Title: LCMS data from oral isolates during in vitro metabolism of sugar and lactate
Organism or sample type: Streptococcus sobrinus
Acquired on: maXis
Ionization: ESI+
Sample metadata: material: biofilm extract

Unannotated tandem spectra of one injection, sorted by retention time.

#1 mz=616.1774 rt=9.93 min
616.1741;1.000
614.1906;0.099
588.3068;0.107
558.1619;0.123
557.1628;0.364
555.1713;0.116
514.3806;0.094
498.1431;0.099
359.1826;0.103
313.2173;0.123
295.0801;0.105
177.1148;0.116
166.0757;0.100
161.9747;0.099

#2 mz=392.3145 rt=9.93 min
392.3115;1.000
371.2578;0.227
346.0769;0.173
290.0829;0.158
289.0804;0.138
276.0908;0.164
274.9445;0.158
269.0758;0.166
268.1788;0.136
267.0751;0.175
258.2699;0.168
184.0681;0.140
149.0254;0.140
100.9699;0.138

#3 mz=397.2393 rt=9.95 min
397.2344;1.000
395.2888;0.122
395.1955;0.122
389.0399;0.118
375.2141;0.122
366.9945;0.120
352.1171;0.140
349.2496;0.127
341.2292;0.118
321.1879;0.131
320.0404;0.120
319.2256;0.150
214.1711;0.135
171.9590;0.133

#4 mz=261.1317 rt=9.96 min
261.1310;1.000
259.2808;0.117
259.0861;0.087
245.1144;0.119
237.9237;0.081
217.8830;0.083
214.1449;0.108
192.0036;0.101
185.1362;0.088
172.0269;0.105
163.0148;0.096
137.0602;0.101
119.0871;0.097
99.0810;0.110

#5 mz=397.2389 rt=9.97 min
397.2339;1.000
395.2788;0.104
395.2494;0.112
394.7339;0.105
394.2308;0.156
366.9947;0.110
337.2668;0.112
335.1903;0.124
328.9707;0.131
311.0050;0.105
271.1660;0.115
177.1043;0.112
171.0651;0.098
168.9968;0.107

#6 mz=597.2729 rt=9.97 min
597.2704;0.457
595.3804;1.000
595.0128;0.090
582.2396;0.085
569.2291;0.083
568.2250;0.109
567.2214;0.260
523.2369;0.135
416.1958;0.112
366.8344;0.076
327.2306;0.174
303.9420;0.074
293.1450;0.075
251.1207;0.137

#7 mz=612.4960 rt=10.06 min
569.1483;0.091
558.1583;0.143
557.1649;0.195
555.1658;0.176
507.2511;0.084
387.0638;0.079
345.2368;0.072
338.6568;0.083
329.2340;0.169
328.2328;0.204
327.2268;1.000
325.2100;0.106
313.2155;0.133
308.2538;0.278

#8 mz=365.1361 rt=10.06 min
365.1347;0.506
359.2541;0.086
350.2758;0.086
349.2784;0.086
349.2713;0.097
327.2303;1.000
323.1989;0.135
287.9884;0.086
287.2526;0.098
231.9509;0.103
218.9359;0.095
218.1268;0.092
212.1661;0.091
185.0765;0.091

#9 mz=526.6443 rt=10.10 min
526.6410;0.037
524.3695;1.000
506.3651;0.039
482.9552;0.026
468.1004;0.026
448.3135;0.024
258.1089;0.041
247.2033;0.036
185.0757;0.091
184.0737;0.824
156.1368;0.023
124.9971;0.061
105.1122;0.038
104.1073;0.214

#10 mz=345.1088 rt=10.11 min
345.1058;1.000
343.3807;0.014
343.2205;0.028
334.6801;0.014
323.1416;0.011
299.7856;0.012
290.8900;0.012
221.9646;0.012
210.9879;0.011
199.0325;0.016
157.1424;0.021
156.1379;0.134
145.1012;0.012
100.0799;0.019

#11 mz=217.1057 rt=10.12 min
217.1045;1.000
214.1127;0.107
212.1632;0.079
205.1120;0.049
199.9573;0.124
178.8831;0.083
174.9864;0.099
170.0928;0.107
155.0742;0.108
145.0868;0.116
142.1722;0.099
133.9282;0.067
133.1072;0.083
97.9392;0.081

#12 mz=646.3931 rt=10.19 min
646.3895;0.303
644.2191;0.118
644.0107;1.000
625.3518;0.079
618.1514;0.081
576.3067;0.079
438.2115;0.080
421.1418;0.080
385.2570;0.079
345.1035;0.130
344.2281;0.100
343.2208;0.109
331.2352;0.076
327.2284;0.173
